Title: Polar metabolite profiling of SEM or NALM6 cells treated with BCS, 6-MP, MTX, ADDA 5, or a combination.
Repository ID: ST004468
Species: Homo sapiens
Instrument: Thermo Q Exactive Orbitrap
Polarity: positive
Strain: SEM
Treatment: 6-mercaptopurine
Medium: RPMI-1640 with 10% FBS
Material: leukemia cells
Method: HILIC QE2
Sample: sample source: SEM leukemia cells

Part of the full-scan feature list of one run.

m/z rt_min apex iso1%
302.050 11.25 1.3e5 -
335.072 11.28 9.8e5 13
207.061 11.28 4.9e5 -
277.066 11.28 4.9e5 -
480.098 11.28 1.8e5 -
342.081 11.28 1.7e5 -
387.064 11.30 6.7e5 14
442.063 11.30 2.9e5 -
303.047 11.30 1.9e5 -
359.069 11.32 6.7e5 -
251.087 11.32 5.6e5 -
159.040 11.32 4.6e5 -
164.055 11.32 3.8e5 -
116.034 11.32 1.6e5 -
199.033 11.35 1.2e6 -
88.039 11.35 2.7e5 -
447.018 11.35 1.5e5 -
506.127 11.35 1.4e5 -
438.123 11.35 1.3e5 -
155.082 11.37 4.3e5 -
334.088 11.37 3.2e5 -
308.061 11.37 2.1e5 -
319.113 11.37 1.8e5 -
441.079 11.37 1.6e5 -
206.114 11.40 8.4e5 -
363.066 11.40 5.2e5 -
181.025 11.40 3.8e5 -
211.035 11.40 3.7e5 -
269.038 11.40 3.5e5 -
316.066 11.40 2.5e5 -
395.999 11.40 1.5e5 -
280.114 11.40 1.4e5 -
391.044 11.42 5.8e5 14
375.114 11.42 3.6e5 -
307.066 11.42 2.8e5 -
362.119 11.42 1.9e5 -
243.050 11.42 1.8e5 -
382.109 11.42 1.4e5 -
394.109 11.42 1.4e5 -
462.087 11.42 1.3e5 -
